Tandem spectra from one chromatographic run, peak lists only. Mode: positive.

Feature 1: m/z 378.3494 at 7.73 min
```
95.056 : 23.0
119.084 : 37.8
141.069 : 33.3
142.082 : 24.3
143.086 : 24.3
155.061 : 25.2
155.894 : 24.8
159.072 : 25.2
183.118 : 26.1
184.923 : 24.3
196.860 : 27.5
219.102 : 23.0
292.353 : 23.9
293.177 : 100.0
294.175 : 50.0
295.186 : 25.2
297.025 : 23.0
297.162 : 25.2
311.188 : 67.6
328.405 : 24.8
330.212 : 26.6
339.200 : 27.0
```

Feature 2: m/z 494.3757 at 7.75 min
```
51.925 : 43.1
95.083 : 39.8
111.041 : 35.8
177.046 : 48.8
179.039 : 36.6
189.140 : 35.8
197.125 : 39.0
220.936 : 100.0
261.037 : 35.8
261.069 : 37.4
285.180 : 45.5
289.190 : 36.6
299.226 : 37.4
311.089 : 46.3
322.346 : 46.3
340.362 : 38.2
356.812 : 46.3
394.854 : 40.6
397.997 : 42.3
401.161 : 41.5
415.191 : 38.2
456.792 : 43.1
```

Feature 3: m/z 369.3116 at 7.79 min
```
120.041 : 63.0
151.013 : 51.9
158.927 : 74.1
162.952 : 61.7
166.035 : 61.7
185.914 : 55.6
191.043 : 51.9
202.029 : 54.3
231.031 : 64.2
243.104 : 69.1
275.121 : 55.6
277.103 : 55.6
287.131 : 53.1
298.133 : 61.7
314.158 : 54.3
314.849 : 58.0
323.194 : 54.3
339.889 : 76.5
341.030 : 70.4
346.870 : 54.3
346.907 : 54.3
367.190 : 100.0
```

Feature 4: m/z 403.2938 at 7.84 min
```
95.871 : 18.0
110.975 : 16.8
116.931 : 13.8
157.015 : 19.8
159.000 : 15.6
187.019 : 15.9
187.154 : 15.6
210.913 : 18.9
215.138 : 15.9
230.936 : 20.7
252.916 : 15.6
261.155 : 14.1
263.087 : 16.5
264.993 : 16.8
277.093 : 15.3
285.036 : 14.1
297.285 : 14.4
337.002 : 15.0
343.197 : 100.0
344.194 : 21.0
362.218 : 24.0
373.224 : 16.8
```

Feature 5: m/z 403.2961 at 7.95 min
```
98.972 : 40.0
104.119 : 50.0
105.076 : 38.5
135.120 : 49.2
215.193 : 36.2
254.889 : 39.2
261.078 : 38.5
265.074 : 43.1
273.144 : 43.8
283.271 : 37.7
290.909 : 42.3
319.195 : 73.8
319.864 : 36.9
320.195 : 38.5
320.850 : 36.2
321.206 : 56.9
334.027 : 46.1
337.208 : 68.5
343.190 : 55.4
345.220 : 73.1
385.278 : 100.0
392.837 : 37.7
```

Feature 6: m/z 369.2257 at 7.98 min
```
110.971 : 100.0
124.992 : 92.2
147.017 : 66.2
157.057 : 74.0
169.054 : 63.6
170.089 : 62.3
211.066 : 58.4
214.995 : 59.7
221.045 : 70.1
222.232 : 62.3
223.089 : 64.9
234.081 : 85.7
239.124 : 74.0
245.876 : 74.0
253.105 : 58.4
256.877 : 58.4
263.061 : 67.5
269.200 : 59.7
272.236 : 71.4
272.902 : 67.5
279.138 : 58.4
302.131 : 61.0
```

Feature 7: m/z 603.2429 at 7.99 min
```
133.090 : 38.1
145.057 : 40.1
369.206 : 46.3
369.222 : 38.8
385.269 : 64.6
386.282 : 59.9
390.245 : 37.4
403.281 : 63.9
403.740 : 34.7
416.804 : 35.4
443.245 : 38.8
498.214 : 63.3
499.200 : 37.4
500.217 : 59.2
520.316 : 36.1
527.194 : 100.0
527.210 : 54.4
527.224 : 63.3
528.248 : 41.5
541.224 : 54.4
543.187 : 36.7
544.234 : 46.3
```

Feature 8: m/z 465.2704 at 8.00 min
```
123.080 : 4.8
179.133 : 6.0
335.158 : 5.6
345.353 : 4.5
363.288 : 8.7
364.303 : 5.6
371.232 : 8.3
375.320 : 4.3
387.218 : 30.2
388.220 : 8.3
389.236 : 7.4
391.223 : 4.8
401.237 : 8.6
402.250 : 5.3
405.227 : 10.1
419.242 : 8.3
447.243 : 100.0
448.246 : 39.1
449.237 : 9.1
451.221 : 4.5
451.248 : 5.0
463.312 : 7.3
```

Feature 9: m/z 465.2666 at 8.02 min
```
220.050 : 4.7
244.139 : 5.1
263.883 : 5.1
279.128 : 5.0
299.906 : 5.3
302.120 : 5.0
317.177 : 6.6
335.153 : 5.2
353.215 : 5.1
363.289 : 5.8
371.235 : 5.8
372.233 : 5.5
387.213 : 5.9
387.237 : 12.0
389.244 : 8.4
405.225 : 5.0
417.233 : 5.3
433.206 : 4.9
438.267 : 5.5
447.238 : 100.0
448.247 : 20.1
449.236 : 10.3
```

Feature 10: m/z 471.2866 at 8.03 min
```
139.992 : 20.2
175.020 : 19.7
195.973 : 17.0
274.883 : 17.0
288.699 : 19.3
319.209 : 17.9
341.238 : 20.2
363.223 : 22.4
363.303 : 19.3
379.406 : 19.3
385.273 : 100.0
386.273 : 28.2
387.124 : 18.8
403.267 : 33.2
403.296 : 34.1
404.295 : 22.9
410.483 : 18.8
423.237 : 18.8
428.818 : 17.5
441.179 : 22.4
446.851 : 17.9
451.244 : 18.8
```

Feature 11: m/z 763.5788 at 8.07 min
```
129.932 : 10.1
159.122 : 10.6
184.070 : 19.3
299.128 : 13.9
383.256 : 100.0
384.249 : 28.4
384.804 : 10.8
385.296 : 19.7
386.264 : 11.5
399.220 : 21.6
400.212 : 12.9
401.199 : 10.8
401.231 : 18.1
403.280 : 55.9
404.300 : 34.5
405.283 : 11.5
412.706 : 15.0
433.098 : 13.4
482.839 : 13.6
534.290 : 11.7
678.730 : 10.3
730.752 : 10.3
```

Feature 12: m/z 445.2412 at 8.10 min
```
119.088 : 32.1
187.040 : 34.2
211.089 : 27.5
233.045 : 28.0
233.087 : 29.5
233.841 : 31.1
245.082 : 31.1
255.076 : 47.2
261.080 : 27.0
282.848 : 29.5
287.093 : 100.0
301.109 : 31.6
305.112 : 56.0
323.109 : 42.0
323.207 : 36.8
367.185 : 46.1
368.209 : 36.3
379.851 : 28.5
385.050 : 27.0
386.209 : 35.8
399.215 : 73.0
416.844 : 29.0
```

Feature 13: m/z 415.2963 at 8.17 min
```
98.978 : 40.0
104.103 : 36.0
125.001 : 40.8
140.963 : 37.6
165.104 : 48.0
180.157 : 38.4
184.081 : 43.2
239.139 : 39.2
246.063 : 36.0
278.861 : 43.2
281.295 : 40.0
284.884 : 40.0
285.885 : 39.2
302.897 : 43.2
302.965 : 36.0
306.849 : 40.0
313.203 : 46.4
337.163 : 36.8
344.371 : 44.0
350.865 : 37.6
353.036 : 38.4
369.201 : 100.0
```

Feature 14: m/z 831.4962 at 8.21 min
```
97.023 : 41.6
184.075 : 100.0
240.087 : 49.5
339.203 : 41.6
346.873 : 60.7
456.435 : 42.7
467.898 : 75.3
492.894 : 43.8
517.259 : 42.7
522.795 : 47.2
542.803 : 46.1
549.209 : 62.9
557.262 : 49.5
565.350 : 48.3
621.437 : 49.5
623.436 : 52.8
656.686 : 43.8
702.677 : 68.5
723.708 : 49.5
737.907 : 52.8
775.427 : 51.7
829.316 : 50.6
```

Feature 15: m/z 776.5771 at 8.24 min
```
63.942 : 5.5
105.105 : 6.1
153.064 : 7.2
175.123 : 6.4
184.076 : 100.0
185.068 : 7.5
186.073 : 6.2
370.862 : 5.8
398.278 : 5.5
430.302 : 12.0
466.879 : 6.9
496.398 : 5.6
544.778 : 5.8
550.785 : 6.2
601.287 : 8.3
611.161 : 5.6
618.828 : 6.2
678.700 : 10.1
694.694 : 6.2
697.826 : 5.9
754.685 : 6.7
773.430 : 5.8
```

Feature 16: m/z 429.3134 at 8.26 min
```
124.992 : 21.9
138.988 : 22.4
158.989 : 26.8
179.145 : 37.0
180.980 : 20.7
197.080 : 22.4
232.936 : 22.4
252.909 : 20.7
278.909 : 20.7
288.878 : 26.0
307.072 : 20.7
314.827 : 25.6
331.843 : 22.8
333.132 : 24.0
339.170 : 23.2
368.801 : 26.4
389.292 : 27.6
397.274 : 29.3
411.292 : 100.0
412.294 : 52.4
419.817 : 22.4
427.342 : 53.3
```

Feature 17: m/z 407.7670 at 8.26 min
```
113.137 : 30.5
126.088 : 24.5
166.066 : 25.5
185.069 : 26.0
241.170 : 24.5
247.131 : 25.5
270.118 : 31.0
292.909 : 24.0
295.211 : 25.5
314.855 : 25.5
318.894 : 24.0
319.377 : 24.0
331.228 : 25.0
334.146 : 32.5
338.332 : 28.5
341.224 : 24.5
350.389 : 29.5
351.142 : 77.5
352.153 : 36.0
353.152 : 24.5
369.161 : 100.0
381.232 : 23.5
```

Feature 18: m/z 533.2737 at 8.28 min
```
107.044 : 12.5
114.112 : 12.7
184.076 : 18.4
203.101 : 13.0
296.087 : 12.7
333.137 : 17.6
348.750 : 13.7
351.148 : 14.0
352.163 : 28.2
369.214 : 15.2
386.711 : 15.4
463.017 : 16.2
464.349 : 39.2
465.362 : 12.2
477.273 : 18.9
490.283 : 16.9
515.244 : 100.0
515.331 : 13.0
516.248 : 39.0
517.228 : 15.9
517.262 : 12.2
531.383 : 14.2
```

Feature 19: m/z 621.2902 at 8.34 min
```
201.069 : 51.2
235.205 : 56.1
236.124 : 56.1
281.218 : 61.0
286.208 : 57.3
291.900 : 58.5
292.924 : 57.3
307.024 : 52.4
350.899 : 57.3
353.193 : 50.0
353.219 : 100.0
353.280 : 58.5
379.178 : 56.1
393.724 : 53.7
492.547 : 73.2
509.480 : 67.1
553.369 : 51.2
561.240 : 57.3
573.115 : 53.7
573.237 : 52.4
581.245 : 50.0
593.250 : 74.4
```

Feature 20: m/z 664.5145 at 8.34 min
```
97.027 : 9.9
184.075 : 100.0
185.077 : 11.5
186.082 : 9.4
187.149 : 12.8
193.076 : 11.7
224.904 : 10.1
294.871 : 9.6
305.083 : 10.3
320.885 : 9.9
332.858 : 12.8
339.383 : 11.5
341.180 : 11.7
385.284 : 11.5
397.272 : 10.6
400.292 : 10.3
433.343 : 9.9
532.362 : 14.7
581.364 : 10.8
660.687 : 11.0
661.444 : 10.1
662.451 : 11.7
```

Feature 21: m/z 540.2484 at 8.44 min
```
221.968 : 29.4
274.198 : 37.3
336.138 : 35.9
339.240 : 34.6
361.665 : 31.4
375.124 : 40.5
380.174 : 35.9
389.154 : 36.6
424.454 : 37.9
440.141 : 39.9
442.500 : 39.9
442.986 : 32.7
472.191 : 37.3
485.833 : 32.0
489.477 : 39.2
498.504 : 100.0
498.987 : 35.9
507.476 : 43.8
510.333 : 28.1
517.227 : 30.1
517.241 : 28.8
518.218 : 28.8
```

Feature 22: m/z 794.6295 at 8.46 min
```
104.106 : 10.2
184.072 : 100.0
185.079 : 8.8
227.106 : 11.3
295.255 : 10.4
352.191 : 9.7
359.274 : 9.1
377.259 : 12.2
400.219 : 9.3
401.226 : 9.7
431.208 : 8.8
438.880 : 10.6
482.378 : 10.0
542.370 : 12.0
639.456 : 10.9
656.246 : 9.5
707.087 : 9.5
732.686 : 9.7
734.646 : 9.1
763.551 : 9.1
775.336 : 9.3
780.577 : 10.9
```

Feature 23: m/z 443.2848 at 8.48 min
```
112.989 : 9.0
114.972 : 9.6
153.020 : 9.8
162.002 : 8.4
243.907 : 9.0
323.229 : 100.0
324.221 : 14.6
325.064 : 8.4
326.227 : 12.0
329.879 : 10.2
341.230 : 52.3
345.240 : 17.2
345.929 : 8.8
355.067 : 10.4
359.244 : 10.8
359.257 : 22.9
360.257 : 14.0
382.292 : 8.8
403.197 : 10.4
404.103 : 8.4
429.848 : 8.4
441.308 : 9.8
```

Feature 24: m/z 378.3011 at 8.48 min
```
103.018 : 28.7
112.028 : 92.7
114.018 : 25.9
222.911 : 27.0
223.060 : 38.2
224.052 : 29.2
234.139 : 24.2
240.105 : 27.0
243.948 : 30.9
245.060 : 23.6
245.159 : 100.0
247.929 : 24.7
263.144 : 28.1
276.120 : 28.1
308.913 : 31.5
314.209 : 25.3
324.212 : 23.6
325.255 : 29.8
336.203 : 27.5
341.240 : 26.4
341.313 : 32.6
378.300 : 48.9
```

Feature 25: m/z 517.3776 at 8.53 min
```
95.085 : 64.9
183.127 : 66.7
205.115 : 70.2
222.102 : 100.0
225.036 : 68.4
317.214 : 84.2
319.168 : 64.9
342.250 : 68.4
373.355 : 84.2
377.214 : 73.7
385.219 : 73.7
406.823 : 71.9
421.286 : 78.9
428.844 : 75.4
439.149 : 87.7
441.231 : 73.7
451.484 : 70.2
457.218 : 80.7
479.247 : 64.9
483.280 : 66.7
501.016 : 75.4
515.394 : 70.2
```

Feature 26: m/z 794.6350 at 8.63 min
```
159.002 : 16.0
163.967 : 17.7
184.075 : 100.0
184.113 : 12.7
185.066 : 12.7
224.050 : 14.3
335.271 : 20.3
389.291 : 14.3
391.873 : 16.0
397.244 : 13.7
409.023 : 13.7
449.150 : 14.0
482.443 : 13.3
544.816 : 16.7
610.528 : 14.7
647.210 : 17.7
714.235 : 15.0
732.050 : 13.0
734.539 : 15.3
735.500 : 16.0
757.534 : 14.3
792.577 : 14.0
```

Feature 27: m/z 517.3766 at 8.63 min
```
62.917 : 72.8
95.089 : 51.9
122.980 : 45.7
135.122 : 67.9
235.925 : 46.9
279.315 : 39.5
352.865 : 39.5
355.139 : 53.1
362.733 : 43.2
365.361 : 79.0
382.838 : 65.4
384.838 : 61.7
385.230 : 46.9
402.193 : 56.8
402.847 : 61.7
406.835 : 40.7
454.835 : 59.2
473.796 : 58.0
479.276 : 100.0
485.281 : 70.3
488.243 : 49.4
509.835 : 42.0
```

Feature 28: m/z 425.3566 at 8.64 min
```
107.090 : 41.6
165.086 : 44.6
168.104 : 51.5
214.911 : 49.5
220.937 : 100.0
221.942 : 40.6
224.118 : 51.5
240.097 : 38.6
240.988 : 40.6
246.117 : 39.6
260.931 : 53.5
264.079 : 57.4
281.202 : 38.6
300.830 : 41.6
310.710 : 43.6
318.855 : 43.6
327.145 : 49.5
332.851 : 40.6
338.863 : 54.4
340.167 : 40.6
342.839 : 80.2
410.851 : 47.5
```

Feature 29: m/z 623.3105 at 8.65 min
```
91.021 : 27.7
140.072 : 27.7
158.967 : 27.0
173.079 : 29.1
268.298 : 31.8
269.031 : 28.4
310.206 : 40.6
331.934 : 35.1
350.895 : 100.0
359.910 : 32.4
370.303 : 31.1
376.940 : 30.4
434.404 : 27.7
439.132 : 29.7
440.834 : 29.7
446.038 : 39.9
536.476 : 27.7
548.797 : 33.1
589.379 : 31.1
605.265 : 43.9
605.278 : 37.8
606.279 : 70.3
```

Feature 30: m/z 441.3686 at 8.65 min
```
124.992 : 46.1
136.930 : 46.1
162.942 : 47.0
170.009 : 41.2
184.071 : 82.3
235.132 : 51.0
240.929 : 37.3
242.847 : 41.2
284.308 : 50.0
308.919 : 41.2
313.214 : 48.0
316.106 : 37.3
322.319 : 49.0
323.227 : 100.0
338.878 : 37.3
341.232 : 58.8
343.822 : 39.2
376.805 : 38.2
393.228 : 37.3
394.818 : 39.2
409.820 : 39.2
419.256 : 49.0
```

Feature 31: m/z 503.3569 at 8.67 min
```
102.958 : 71.9
122.978 : 66.7
157.105 : 71.9
250.192 : 100.0
257.270 : 78.9
299.019 : 77.2
321.156 : 77.2
322.861 : 77.2
336.868 : 68.4
341.243 : 73.7
344.907 : 75.4
345.842 : 70.2
352.133 : 71.9
352.861 : 77.2
363.244 : 71.9
370.332 : 70.2
371.318 : 70.2
379.155 : 70.2
416.784 : 87.7
419.207 : 78.9
485.323 : 75.4
501.387 : 85.9
```

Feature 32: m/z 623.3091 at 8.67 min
```
115.072 : 44.8
166.164 : 51.7
207.172 : 68.9
220.939 : 46.0
227.129 : 52.9
257.247 : 48.3
288.927 : 81.6
300.913 : 55.2
377.087 : 47.1
381.319 : 57.5
417.272 : 58.6
425.385 : 46.0
432.252 : 50.6
465.241 : 47.1
476.800 : 50.6
492.402 : 47.1
519.234 : 60.9
536.744 : 47.1
564.429 : 48.3
587.330 : 60.9
605.291 : 100.0
620.457 : 47.1
```

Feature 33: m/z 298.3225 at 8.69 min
```
110.108 : 58.2
114.978 : 83.6
134.941 : 49.1
142.915 : 67.3
154.902 : 60.0
158.924 : 58.2
170.929 : 50.9
186.925 : 100.0
187.059 : 47.3
187.144 : 89.1
194.904 : 54.5
203.912 : 65.5
212.924 : 63.6
213.987 : 23.6
214.918 : 78.2
217.117 : 54.5
218.901 : 41.8
230.931 : 50.9
238.250 : 78.2
273.869 : 58.2
```

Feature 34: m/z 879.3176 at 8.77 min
```
127.029 : 14.2
184.077 : 18.5
184.096 : 20.4
352.356 : 16.1
447.958 : 13.8
471.107 : 100.0
472.112 : 42.7
473.099 : 83.4
474.123 : 29.2
474.165 : 15.8
475.081 : 15.0
558.252 : 16.1
574.343 : 18.5
583.782 : 18.5
605.555 : 13.8
625.522 : 16.5
627.189 : 14.6
724.788 : 15.0
732.521 : 15.4
747.677 : 15.0
766.655 : 16.9
780.651 : 16.1
```

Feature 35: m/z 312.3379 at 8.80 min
```
83.058 : 24.5
121.098 : 59.2
122.963 : 100.0
130.119 : 81.6
131.123 : 81.6
143.001 : 81.6
165.092 : 65.3
213.027 : 73.5
220.907 : 73.5
237.003 : 32.7
240.286 : 81.6
244.919 : 53.1
267.882 : 85.7
268.309 : 67.3
269.923 : 30.6
274.980 : 91.8
304.887 : 79.6
310.274 : 98.0
310.307 : 89.8
```

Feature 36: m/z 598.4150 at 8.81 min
```
181.131 : 77.6
199.115 : 70.7
208.010 : 79.3
210.121 : 82.7
226.968 : 82.7
243.953 : 79.3
288.235 : 91.4
315.207 : 67.2
321.236 : 72.4
355.230 : 63.8
359.236 : 81.0
367.258 : 79.3
418.777 : 100.0
423.036 : 75.8
482.157 : 72.4
488.916 : 77.6
499.324 : 67.2
517.782 : 65.5
532.805 : 72.4
550.779 : 74.1
552.787 : 74.1
596.387 : 70.7
```

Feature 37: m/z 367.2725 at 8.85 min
```
110.062 : 100.0
124.998 : 36.1
145.069 : 35.1
161.127 : 48.5
180.152 : 44.3
200.874 : 34.0
231.061 : 40.2
238.902 : 41.2
241.136 : 35.1
248.091 : 46.4
277.109 : 40.2
282.858 : 40.2
284.867 : 53.6
294.156 : 49.5
296.333 : 37.1
298.912 : 36.1
300.874 : 41.2
301.882 : 45.4
306.066 : 37.1
324.316 : 42.3
341.239 : 42.3
348.315 : 52.6
```

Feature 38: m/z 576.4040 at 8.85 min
```
158.967 : 100.0
221.962 : 51.4
234.897 : 55.4
313.171 : 56.8
315.791 : 56.8
341.183 : 55.4
375.285 : 60.8
389.299 : 86.5
390.291 : 58.1
392.841 : 79.8
403.275 : 70.3
404.247 : 69.0
404.299 : 56.8
437.990 : 56.8
464.956 : 55.4
466.858 : 52.7
482.883 : 52.7
503.327 : 52.7
515.212 : 56.8
533.192 : 69.0
560.731 : 54.1
573.413 : 56.8
```

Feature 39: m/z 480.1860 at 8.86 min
```
160.114 : 10.8
165.050 : 11.4
179.065 : 13.4
193.108 : 13.4
193.783 : 11.4
203.115 : 10.3
218.886 : 23.5
228.885 : 36.9
231.112 : 10.1
260.153 : 10.8
301.195 : 47.0
302.199 : 18.5
303.197 : 12.7
322.861 : 11.2
345.216 : 11.2
358.872 : 11.0
428.197 : 11.0
439.145 : 100.0
440.144 : 35.8
441.131 : 49.4
441.142 : 33.8
442.139 : 15.2
```

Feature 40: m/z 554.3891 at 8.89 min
```
90.977 : 90.1
133.083 : 66.7
137.106 : 64.2
161.140 : 51.9
210.123 : 75.3
275.147 : 53.1
282.324 : 53.1
321.719 : 56.8
337.203 : 55.6
350.330 : 70.4
376.874 : 59.3
393.859 : 79.0
404.221 : 74.1
404.729 : 72.9
417.307 : 79.0
442.476 : 71.6
473.108 : 54.3
486.368 : 64.2
500.349 : 64.2
551.337 : 90.1
551.485 : 63.0
552.340 : 100.0
```

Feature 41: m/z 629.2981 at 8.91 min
```
235.134 : 83.8
236.143 : 66.3
260.135 : 45.0
325.152 : 62.5
355.151 : 50.0
371.161 : 45.0
382.819 : 66.3
385.276 : 58.8
389.217 : 65.0
392.856 : 45.0
412.162 : 48.8
413.774 : 56.3
417.301 : 100.0
419.252 : 66.3
496.771 : 57.5
522.810 : 50.0
557.498 : 47.5
563.377 : 45.0
585.510 : 50.0
597.259 : 53.8
597.881 : 46.3
627.530 : 48.8
```

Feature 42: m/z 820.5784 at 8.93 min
```
184.076 : 100.0
220.937 : 55.4
226.961 : 43.5
226.997 : 47.8
288.929 : 82.6
295.216 : 52.2
397.245 : 53.3
412.882 : 58.7
417.283 : 56.5
424.491 : 58.7
630.418 : 44.6
637.471 : 89.1
644.403 : 44.6
689.441 : 46.7
761.483 : 91.3
762.451 : 88.0
762.489 : 92.4
763.468 : 43.5
771.517 : 48.9
817.609 : 56.5
818.528 : 43.5
818.536 : 60.9
```

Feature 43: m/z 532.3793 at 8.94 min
```
157.106 : 91.1
207.097 : 69.7
214.134 : 94.7
280.234 : 75.0
329.247 : 69.7
360.254 : 69.7
361.845 : 73.2
397.229 : 73.2
417.308 : 87.5
451.130 : 96.5
461.843 : 76.8
465.230 : 83.9
466.224 : 67.8
466.259 : 75.0
472.798 : 69.7
485.335 : 83.9
490.187 : 71.4
497.309 : 75.0
516.444 : 71.4
526.760 : 100.0
529.404 : 80.4
530.412 : 80.4
```

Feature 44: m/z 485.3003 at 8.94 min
```
116.056 : 33.8
158.978 : 31.0
175.145 : 25.5
186.123 : 29.0
230.926 : 40.0
284.326 : 32.4
285.282 : 28.3
306.868 : 24.8
322.902 : 34.5
329.776 : 37.9
343.222 : 25.5
351.899 : 32.4
365.127 : 24.8
374.833 : 29.7
377.273 : 28.3
385.274 : 84.8
388.289 : 31.7
417.298 : 100.0
419.293 : 24.1
419.321 : 49.0
445.284 : 30.3
483.361 : 51.7
```

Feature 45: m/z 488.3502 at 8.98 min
```
190.106 : 55.3
191.039 : 65.8
202.087 : 59.2
240.916 : 98.6
288.918 : 100.0
307.096 : 80.2
309.914 : 55.3
310.899 : 53.9
312.875 : 73.6
321.216 : 59.2
330.891 : 56.5
350.881 : 57.9
376.900 : 92.1
383.152 : 65.8
398.849 : 59.2
417.339 : 64.5
431.358 : 56.5
440.315 : 59.2
472.302 : 64.5
486.112 : 53.9
486.177 : 61.8
486.492 : 56.5
```

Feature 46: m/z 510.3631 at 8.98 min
```
135.003 : 52.2
139.129 : 53.6
184.069 : 73.9
216.048 : 63.8
221.033 : 72.5
250.257 : 69.6
286.329 : 65.2
337.272 : 76.8
341.182 : 66.7
353.970 : 71.0
360.829 : 78.2
366.829 : 66.7
377.309 : 59.4
391.218 : 52.2
392.876 : 53.6
428.830 : 59.4
429.250 : 56.5
462.383 : 66.7
473.103 : 52.2
507.780 : 66.7
508.343 : 62.3
508.539 : 100.0
```

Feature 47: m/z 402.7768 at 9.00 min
```
104.110 : 41.7
137.139 : 35.0
143.095 : 42.7
155.008 : 35.9
184.069 : 47.6
212.121 : 35.9
245.054 : 46.6
275.163 : 44.7
277.146 : 42.7
323.225 : 70.8
333.199 : 40.8
341.180 : 100.0
341.225 : 58.3
341.264 : 35.0
342.197 : 38.8
345.157 : 35.9
361.328 : 34.0
379.112 : 34.0
385.292 : 35.0
389.243 : 35.0
400.220 : 43.7
401.256 : 45.6
```

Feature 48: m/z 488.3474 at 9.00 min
```
156.134 : 46.3
218.913 : 57.5
237.145 : 53.7
240.919 : 86.2
289.842 : 53.7
308.915 : 51.2
339.231 : 50.0
353.208 : 55.0
355.254 : 53.7
367.149 : 61.2
368.877 : 58.7
387.324 : 46.3
392.175 : 47.5
394.837 : 63.7
396.866 : 51.2
413.668 : 52.5
423.757 : 77.5
445.277 : 73.7
448.210 : 52.5
472.394 : 50.0
485.332 : 50.0
485.394 : 100.0
```

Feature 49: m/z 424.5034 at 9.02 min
```
192.984 : 44.2
193.015 : 57.0
220.074 : 58.1
220.939 : 51.2
222.906 : 100.0
223.916 : 53.5
244.037 : 45.4
244.902 : 57.0
256.294 : 60.5
265.183 : 47.7
284.314 : 51.2
295.201 : 54.6
322.343 : 48.8
322.875 : 48.8
342.844 : 61.6
342.849 : 77.9
343.825 : 61.6
355.258 : 59.3
360.853 : 44.2
361.869 : 44.2
377.948 : 47.7
382.254 : 51.2
```

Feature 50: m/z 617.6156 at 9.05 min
```
135.118 : 16.3
158.964 : 10.7
187.122 : 11.5
211.867 : 13.5
221.116 : 11.8
290.936 : 10.4
301.147 : 12.7
319.181 : 10.7
319.398 : 10.4
320.295 : 100.0
321.303 : 42.0
321.744 : 10.7
382.270 : 11.0
390.869 : 12.7
405.052 : 11.5
415.243 : 12.7
500.477 : 11.3
528.255 : 12.1
531.239 : 11.5
551.359 : 11.3
564.716 : 12.1
615.598 : 11.0
```

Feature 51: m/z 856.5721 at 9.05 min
```
154.067 : 46.0
184.075 : 60.9
309.173 : 43.7
331.242 : 43.7
366.179 : 58.6
381.302 : 44.8
495.309 : 55.2
514.852 : 42.5
670.556 : 46.0
698.738 : 43.7
701.829 : 42.5
729.498 : 67.8
742.760 : 55.2
788.545 : 98.8
789.130 : 47.1
790.540 : 68.9
792.540 : 55.2
793.447 : 44.8
796.486 : 54.0
810.434 : 100.0
831.694 : 49.4
845.027 : 44.8
```

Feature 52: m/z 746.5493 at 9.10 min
```
124.999 : 35.9
131.011 : 24.3
167.838 : 30.9
184.073 : 100.0
191.103 : 22.1
238.117 : 23.2
270.978 : 39.8
277.177 : 26.0
279.148 : 28.7
282.891 : 22.6
325.151 : 22.1
341.172 : 28.7
357.221 : 23.8
402.256 : 24.3
413.275 : 25.4
413.285 : 34.8
476.782 : 23.8
543.781 : 28.2
562.163 : 23.8
685.408 : 23.2
704.407 : 28.2
744.472 : 43.6
```

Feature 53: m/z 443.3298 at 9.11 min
```
123.032 : 14.3
123.105 : 14.3
135.051 : 12.7
147.123 : 14.9
159.002 : 17.1
220.944 : 15.2
235.140 : 12.1
240.910 : 15.6
255.089 : 15.6
282.139 : 14.9
291.883 : 15.9
303.227 : 14.6
324.241 : 18.7
333.249 : 14.9
360.233 : 18.1
389.304 : 15.6
390.310 : 12.1
411.284 : 100.0
413.287 : 21.9
413.364 : 12.4
414.330 : 15.9
414.375 : 12.4
```

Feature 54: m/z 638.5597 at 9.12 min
```
109.097 : 51.5
112.972 : 45.6
121.090 : 39.8
125.100 : 46.6
137.101 : 42.7
163.140 : 45.6
171.104 : 54.4
172.013 : 39.8
193.155 : 100.0
218.942 : 75.7
226.951 : 39.8
249.138 : 43.7
265.147 : 50.5
265.183 : 47.6
267.305 : 40.8
283.265 : 51.5
295.178 : 85.4
391.853 : 40.8
405.355 : 45.6
422.824 : 48.5
429.856 : 56.3
437.378 : 40.8
```

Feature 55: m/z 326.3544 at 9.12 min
```
116.115 : 33.9
185.068 : 36.5
186.214 : 22.9
186.219 : 19.5
186.229 : 36.5
190.970 : 33.0
195.072 : 31.4
200.933 : 27.1
234.114 : 36.5
242.152 : 26.3
256.169 : 21.2
262.889 : 22.9
266.077 : 26.3
279.896 : 33.0
282.319 : 22.9
284.293 : 100.0
285.303 : 39.8
288.327 : 32.2
```

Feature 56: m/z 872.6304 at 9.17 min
```
66.001 : 72.2
149.028 : 68.9
184.072 : 62.3
308.915 : 73.8
362.237 : 100.0
409.848 : 62.3
440.162 : 62.3
443.283 : 62.3
514.808 : 75.4
599.841 : 67.2
615.569 : 75.4
667.359 : 68.9
667.723 : 72.2
689.655 : 67.2
730.453 : 72.2
761.447 : 62.3
777.723 : 63.9
778.752 : 62.3
801.596 : 70.5
805.535 : 62.3
805.682 : 65.6
823.597 : 62.3
```

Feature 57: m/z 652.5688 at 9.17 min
```
107.090 : 46.8
111.003 : 52.1
122.093 : 43.6
144.096 : 53.2
148.121 : 46.8
158.965 : 100.0
162.146 : 48.9
176.064 : 56.4
184.067 : 43.6
207.174 : 69.2
226.947 : 85.1
293.275 : 54.2
302.066 : 54.2
319.264 : 45.8
352.854 : 45.8
397.301 : 57.5
451.374 : 46.8
460.300 : 66.0
535.956 : 44.7
544.760 : 44.7
649.904 : 45.8
650.546 : 46.8
```

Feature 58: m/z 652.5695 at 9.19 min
```
110.102 : 48.4
144.115 : 57.9
158.970 : 40.0
165.164 : 73.7
189.158 : 49.5
189.176 : 100.0
198.114 : 43.2
242.936 : 50.5
308.913 : 42.1
309.204 : 100.0
310.227 : 57.9
314.147 : 43.2
396.296 : 55.8
453.789 : 53.7
456.435 : 49.5
462.341 : 42.1
490.824 : 68.4
491.816 : 66.3
495.805 : 49.5
541.790 : 49.5
593.474 : 46.3
650.547 : 66.3
```

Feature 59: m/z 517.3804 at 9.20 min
```
97.108 : 68.2
181.083 : 66.7
247.166 : 90.5
251.079 : 55.5
269.938 : 76.2
309.163 : 68.2
322.872 : 61.9
334.871 : 79.3
342.842 : 58.7
347.248 : 100.0
364.821 : 57.1
373.305 : 57.1
402.823 : 61.9
425.811 : 57.1
425.856 : 82.5
430.307 : 63.5
449.250 : 58.7
451.268 : 66.7
484.559 : 85.7
486.320 : 65.1
499.344 : 57.1
515.290 : 60.3
```

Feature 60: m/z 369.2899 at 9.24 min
```
123.033 : 72.3
127.048 : 100.0
164.925 : 89.2
181.165 : 76.9
209.080 : 56.9
222.902 : 38.5
240.923 : 44.6
243.017 : 61.5
278.292 : 44.6
286.292 : 58.5
302.225 : 63.1
302.868 : 47.7
309.163 : 58.5
312.205 : 58.5
330.183 : 47.7
339.947 : 73.8
360.189 : 38.5
```

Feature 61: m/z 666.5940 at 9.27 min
```
177.173 : 56.0
195.170 : 42.8
227.000 : 47.2
288.922 : 44.0
322.875 : 42.8
341.253 : 49.5
345.190 : 49.5
353.185 : 56.0
354.902 : 50.5
361.858 : 46.2
440.536 : 46.2
458.838 : 47.2
520.824 : 45.0
523.782 : 48.3
534.754 : 47.2
540.812 : 44.0
548.799 : 48.3
603.463 : 45.0
604.453 : 100.0
605.441 : 48.3
612.188 : 50.5
614.710 : 44.0
```

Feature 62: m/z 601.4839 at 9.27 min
```
117.094 : 100.0
135.118 : 74.1
139.898 : 77.8
158.959 : 70.4
226.960 : 92.6
239.268 : 74.1
242.920 : 85.2
259.048 : 79.6
262.239 : 83.3
263.131 : 100.0
265.106 : 70.4
329.246 : 68.5
349.199 : 68.5
382.822 : 88.9
390.881 : 77.8
466.802 : 68.5
474.267 : 70.4
556.825 : 85.2
586.760 : 75.9
596.203 : 81.5
599.402 : 90.7
599.898 : 75.9
```

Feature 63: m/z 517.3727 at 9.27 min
```
106.954 : 44.8
135.049 : 67.8
158.964 : 41.4
228.951 : 43.7
240.907 : 44.8
242.920 : 59.7
282.938 : 51.7
321.124 : 48.2
325.270 : 47.1
338.892 : 39.1
347.177 : 37.9
356.860 : 37.9
413.328 : 40.2
424.851 : 39.1
451.829 : 44.8
472.459 : 40.2
485.317 : 43.7
485.346 : 88.5
486.362 : 44.8
498.797 : 39.1
515.340 : 100.0
515.433 : 59.7
```

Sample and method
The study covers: Acropora yongei, Pocillopora damicornis, Bryopsis, Halimeda
Acquired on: maXis
Study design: Laboratory experiment in which the coral Acropora yongei was placed in direct and indirect interaction with two algae species, another coral species, and cold temperature. The design tests how these interactions alter coral and algal metabolite profiles.
Method: maXis instrument
Dataset: coral-algae laboratory interaction experiments
Tags: coral, algae
Accession: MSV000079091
